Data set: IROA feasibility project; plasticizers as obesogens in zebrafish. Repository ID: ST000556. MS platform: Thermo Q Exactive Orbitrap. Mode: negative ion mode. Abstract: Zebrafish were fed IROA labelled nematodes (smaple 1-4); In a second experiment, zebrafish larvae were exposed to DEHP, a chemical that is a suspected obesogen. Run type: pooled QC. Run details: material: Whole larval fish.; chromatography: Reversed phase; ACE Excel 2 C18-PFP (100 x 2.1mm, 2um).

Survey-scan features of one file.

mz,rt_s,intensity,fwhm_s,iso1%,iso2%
606.303,770,1.6e5,3,28,6
528.288,770,6.7e4,3,31,37
479.283,771,7.8e4,3,29,7
112.989,771,6.8e4,4,-,-
248.960,771,1.5e5,25,-,-
309.175,772,2.0e5,3,16,-
102.956,775,2.1e5,25,-,-
249.149,775,9.8e4,3,19,-
205.123,775,1.5e5,2,12,-
273.111,775,1.2e5,2,14,-
568.267,775,8.7e4,3,32,7
104.954,775,7.8e4,25,-,-
526.313,775,9.8e4,3,31,5
311.169,776,5.3e5,11,22,4
524.280,776,4.2e5,2,28,4
249.113,776,1.1e5,3,18,-
263.166,777,1.1e5,3,20,-
383.241,778,1.8e5,3,23,2
146.966,778,1.1e5,17,-,-
285.206,778,7.3e4,2,19,-
92.025,778,6.8e4,2,-,-
501.307,779,3.2e5,3,28,5
295.155,780,2.0e5,3,17,-
353.200,780,1.3e5,2,20,-
632.315,781,2.4e5,3,32,7
243.196,781,1.9e5,2,15,-
554.300,781,1.1e5,3,32,34
612.329,782,1.8e5,3,41,10
656.315,782,9.1e4,3,35,-
479.262,783,8.4e4,3,28,6
544.264,783,2.2e5,3,27,5
568.267,783,1.2e5,3,27,7
269.131,783,8.8e4,43,-,-
92.025,783,6.7e4,10,-,-
385.044,784,2.4e5,3,20,33
397.225,785,7.7e4,2,21,-
594.299,786,6.8e4,3,33,8
538.316,786,1.6e5,3,30,6
146.966,787,1.0e5,5,-,-
421.227,787,9.0e4,3,20,7
316.947,787,8.7e4,5,6,-
498.931,787,6.6e4,2,9,-
129.976,787,1.5e5,25,-,-
293.175,788,5.6e5,3,23,3
656.316,789,2.0e5,3,36,9
157.011,789,8.8e4,6,-,-
89.024,789,8.3e4,7,-,-
361.163,789,1.1e5,2,22,-
578.300,789,1.0e5,3,33,36
92.025,789,6.7e4,18,-,-
554.301,790,3.6e5,4,30,36
504.303,790,2.1e5,3,30,6
224.093,791,1.7e5,2,14,-
700.305,792,8.2e4,5,31,-
615.337,792,9.0e4,3,36,10
475.308,793,1.2e5,2,27,7
429.299,793,9.5e4,2,32,8
311.169,794,4.0e5,5,20,4
502.293,795,7.0e4,3,24,-
345.169,795,1.1e5,2,20,-
180.973,796,1.9e5,52,-,-
614.347,796,8.0e4,3,-,-
452.277,796,2.0e5,3,23,4
526.294,796,1.4e5,2,30,6
140.986,797,7.8e4,128,-,-
515.322,798,8.4e4,3,30,7
552.331,799,1.7e5,4,29,6
102.956,799,2.1e5,23,-,-
271.228,799,7.6e4,3,22,-
498.931,800,1.6e5,2,10,5
119.947,800,6.6e4,12,-,-
457.235,801,8.1e4,7,21,-
146.966,801,1.3e5,11,-,-
104.954,801,7.7e4,23,-,-
248.960,801,1.7e5,24,5,3
316.947,801,9.1e4,13,8,-
241.180,802,7.9e4,3,14,-
614.347,803,3.5e5,3,38,9
590.348,803,2.8e5,3,34,8
433.236,803,1.2e5,7,27,4
502.293,803,2.1e5,3,26,6
493.277,803,1.1e5,2,30,7
629.355,803,8.5e4,3,36,7
528.271,805,1.7e5,2,28,-
599.321,805,1.2e5,3,25,-
325.185,805,4.7e5,12,20,4
532.301,806,7.7e4,4,-,-
504.274,806,7.0e4,3,29,4
608.318,806,4.9e5,4,30,6
530.303,807,2.3e5,4,27,-
676.304,807,7.9e4,5,31,-
480.308,807,7.8e4,3,-,-
520.267,808,9.8e4,3,24,-
92.007,808,8.3e4,3,-,-
92.025,808,6.7e4,4,-,-
478.295,809,2.7e5,3,27,-
526.295,810,1.1e5,2,32,-
293.179,811,3.1e5,3,18,3
658.334,811,1.3e5,3,41,9
295.228,812,8.1e4,3,19,-
